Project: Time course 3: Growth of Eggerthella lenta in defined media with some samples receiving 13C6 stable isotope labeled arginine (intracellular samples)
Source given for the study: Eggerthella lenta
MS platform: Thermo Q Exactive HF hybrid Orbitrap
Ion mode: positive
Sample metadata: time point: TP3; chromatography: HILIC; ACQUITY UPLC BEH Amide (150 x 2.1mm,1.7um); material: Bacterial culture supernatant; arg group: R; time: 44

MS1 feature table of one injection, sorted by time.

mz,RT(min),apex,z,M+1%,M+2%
214.0563,9.70,8.5e4,-,-,-
233.1221,9.70,6.3e4,-,-,-
220.1705,9.70,5.3e4,-,-,-
90.0551,9.72,4.3e5,-,-,-
148.1123,9.72,4.8e4,-,-,-
175.1611,9.72,4.7e4,-,-,-
150.0585,9.73,2.1e5,-,-,-
136.0619,9.73,1.7e5,-,-,-
106.0864,9.73,1.1e5,-,-,-
197.1683,9.73,1.0e5,-,-,-
119.0857,9.73,7.4e4,-,-,-
170.1175,9.73,5.0e4,-,-,-
195.1233,9.73,5.0e4,-,-,-
214.0447,9.73,4.8e4,-,-,-
359.0583,9.73,4.4e4,-,-,-
214.1487,9.74,3.5e5,-,-,-
196.1615,9.74,2.3e5,-,-,-
196.1520,9.74,6.7e4,-,-,-
167.1543,9.74,5.6e4,-,-,-
95.0492,9.75,3.8e5,-,-,-
664.1180,9.75,8.2e4,-,-,-
370.8401,9.75,6.1e4,-,-,-
114.0915,9.76,3.8e5,-,-,-
214.1454,9.76,3.2e5,-,-,-
234.9564,9.76,8.0e4,-,-,-
196.1836,9.76,7.2e4,-,-,-
348.8582,9.76,6.8e4,-,-,-
293.9079,9.76,5.7e4,-,-,-
118.0687,9.76,5.3e4,-,-,-
200.1641,9.76,4.5e4,-,-,-
291.9070,9.77,1.2e5,-,-,-
106.0499,9.77,6.6e4,-,-,-
215.0772,9.77,5.1e4,-,-,-
214.1259,9.80,7.7e4,-,-,-
185.9833,9.80,6.0e4,-,-,-
144.9570,9.80,4.6e4,-,-,-
88.0758,9.83,2.0e5,-,-,-
142.9482,9.83,1.3e5,-,-,-
215.1126,9.83,4.8e4,-,-,-
198.1814,9.84,1.5e5,-,-,-
197.1686,9.84,8.2e4,-,-,-
87.0918,9.85,5.4e5,1,5,-
196.1593,9.85,2.3e5,-,-,-
214.1230,9.85,8.0e4,-,-,-
214.0535,9.85,7.9e4,-,-,-
262.9078,9.85,4.7e4,-,-,-
220.8917,9.85,4.6e4,-,-,-
198.1770,9.86,2.6e5,-,-,-
193.9298,9.86,9.5e4,-,-,-
196.1208,9.86,6.1e4,-,-,-
159.0267,9.86,5.2e4,-,-,-
64.0159,9.86,5.2e4,-,-,-
157.0837,9.86,4.7e4,-,-,-
214.1299,9.87,6.6e4,-,-,-
182.1905,9.87,5.0e4,-,-,-
213.9670,9.87,4.8e4,-,-,-
213.1241,9.87,4.3e4,-,-,-
608.0900,9.88,1.1e5,-,-,-
214.1382,9.88,5.6e4,-,-,-
159.0766,9.89,2.0e5,-,-,-
110.0714,9.89,1.9e5,-,-,-
214.0453,9.89,6.5e4,-,-,-
263.0134,9.90,6.8e5,-,-,-
176.1033,9.90,6.1e5,-,-,-
176.1163,9.90,2.0e5,-,-,-
134.0813,9.90,1.5e5,-,-,-
60.2578,9.90,1.4e5,-,-,-
60.2568,9.90,1.3e5,-,-,-
481.0558,9.90,1.1e5,-,-,-
122.0813,9.90,7.9e4,-,-,-
294.9509,9.90,6.7e4,-,-,-
151.9837,9.90,6.7e4,-,-,-
116.0730,9.90,6.6e4,-,-,-
392.9282,9.90,6.1e4,-,-,-
120.0118,9.90,5.0e4,-,-,-
90.0551,9.91,4.8e5,1,5,-
231.1299,9.91,7.3e4,-,-,-
139.0503,9.91,5.4e4,-,-,-
214.2112,9.91,4.3e4,-,-,-
87.0918,9.92,4.7e5,-,-,-
157.0610,9.92,6.7e4,-,-,-
119.0856,9.92,6.4e4,-,-,-
204.0864,9.93,2.1e5,-,-,-
224.0594,9.93,4.9e4,-,-,-
196.1804,9.95,1.8e5,-,-,-
196.1542,9.95,8.3e4,-,-,-
133.0280,9.95,8.0e4,-,-,-
106.0499,9.95,6.3e4,-,-,-
159.1211,9.95,4.8e4,-,-,-
213.8667,9.95,4.5e4,-,-,-
95.0493,9.95,4.1e5,-,-,-
234.9478,9.95,8.3e4,-,-,-
137.9834,9.95,7.1e4,-,-,-
200.0744,9.95,5.8e4,-,-,-
214.0399,9.95,5.3e4,-,-,-
215.0773,9.95,4.7e4,-,-,-
214.1504,9.96,2.1e5,-,-,-
214.1328,9.99,5.7e4,-,-,-
86.0602,10.00,1.9e5,-,-,-
136.0619,10.00,1.7e5,-,-,-
196.1800,10.00,1.7e5,-,-,-
142.9388,10.00,9.5e4,-,-,-
291.8981,10.00,5.1e4,-,-,-
214.1160,10.01,1.7e5,-,-,-
214.0533,10.01,9.8e4,-,-,-
196.2197,10.01,6.9e4,-,-,-
195.1234,10.01,4.8e4,-,-,-
196.1561,10.02,6.9e4,-,-,-
70.0653,10.04,2.6e5,-,-,-
88.0758,10.05,2.4e5,-,-,-
150.0585,10.05,2.1e5,-,-,-
114.0664,10.05,1.6e5,-,-,-
214.1192,10.05,9.3e4,-,-,-
213.9747,10.05,6.3e4,-,-,-
196.1878,10.05,5.6e4,-,-,-
195.1228,10.05,5.2e4,-,-,-
78.0422,10.05,4.8e4,-,-,-
120.1035,10.06,3.5e5,-,-,-
198.1770,10.06,2.5e5,-,-,-
214.0673,10.06,2.5e5,-,-,-
151.0355,10.06,1.7e5,-,-,-
110.0088,10.06,1.4e5,-,-,-
215.0805,10.06,9.2e4,-,-,-
140.9618,10.06,8.3e4,-,-,-
214.0499,10.06,7.6e4,-,-,-
196.1188,10.07,6.3e4,-,-,-
494.8129,10.07,5.4e4,-,-,-
106.0499,10.07,5.2e4,-,-,-
190.1231,10.07,5.1e4,-,-,-
313.0162,10.10,2.1e5,-,-,-
119.0856,10.10,7.6e4,-,-,-
214.2037,10.11,6.6e4,-,-,-
159.0267,10.11,6.3e4,-,-,-
106.0498,10.12,4.4e4,-,-,-
60.0446,10.13,3.8e5,-,-,-
88.0758,10.13,2.0e5,-,-,-
291.9069,10.13,9.2e4,-,-,-
90.0551,10.14,4.2e5,-,-,-
234.9563,10.14,7.5e4,-,-,-
214.1158,10.15,1.6e5,-,-,-
74.0983,10.15,6.9e4,-,-,-
186.9566,10.15,4.4e4,-,-,-
214.1463,10.16,3.7e5,-,-,-
214.1191,10.16,7.8e4,-,-,-
213.9755,10.16,5.8e4,-,-,-
606.8724,10.16,4.3e4,-,-,-
214.0350,10.17,3.0e5,-,-,-
214.1506,10.17,2.5e5,-,-,-
214.0638,10.18,1.7e5,-,-,-
214.0441,10.18,5.4e4,-,-,-
73.0890,10.18,4.6e4,-,-,-
196.1525,10.20,8.5e4,-,-,-
196.1615,10.21,2.4e5,-,-,-
70.0652,10.21,2.3e5,-,-,-
142.9482,10.21,1.2e5,-,-,-
228.2326,10.21,4.5e4,-,-,-
213.2126,10.22,1.8e5,-,-,-
214.1155,10.22,1.6e5,-,-,-
214.0491,10.23,7.5e4,-,-,-
95.0492,10.24,4.2e5,-,-,-
60.0446,10.24,4.1e5,-,-,-
88.0758,10.24,2.1e5,-,-,-
215.1028,10.24,1.1e5,-,-,-
196.1836,10.24,7.6e4,-,-,-
90.0551,10.26,5.6e5,-,-,-
87.0918,10.26,4.0e5,-,-,-
196.1656,10.26,3.8e5,-,-,-
196.1526,10.26,6.4e4,-,-,-
106.0498,10.26,5.8e4,-,-,-
128.0194,10.28,7.8e4,-,-,-
220.8915,10.28,6.2e4,-,-,-
77.0389,10.29,7.8e5,-,-,-
198.1768,10.29,2.1e5,-,-,-
159.0266,10.29,5.1e4,-,-,-
198.1814,10.30,1.7e5,-,-,-
216.0808,10.30,1.4e5,1,15,-
119.0855,10.30,7.5e4,-,-,-
60.0446,10.31,4.4e5,-,-,-
120.1035,10.31,3.3e5,-,-,-
86.0601,10.31,2.3e5,-,-,-
84.9598,10.31,2.1e5,-,-,-
196.1804,10.31,1.8e5,-,-,-
197.1680,10.31,9.4e4,-,-,-
132.1044,10.31,5.1e4,-,-,-
628.3847,10.31,4.6e4,-,-,-
195.1229,10.32,6.1e4,-,-,-
198.1959,10.33,6.7e4,-,-,-
78.0422,10.34,6.3e4,-,-,-
198.1768,10.35,2.6e5,-,-,-
86.0967,10.36,6.9e5,-,-,-
214.0535,10.37,8.0e4,-,-,-
125.9864,10.39,7.0e5,-,-,-
214.0322,10.39,3.9e5,-,-,-
87.0918,10.39,3.5e5,-,-,-
119.0855,10.39,6.2e4,-,-,-
195.1225,10.39,5.0e4,-,-,-
84.9598,10.40,5.8e5,-,-,-
214.0706,10.40,5.1e5,1,8,-
214.9721,10.40,1.9e5,-,-,-
214.1191,10.40,1.5e5,-,-,-
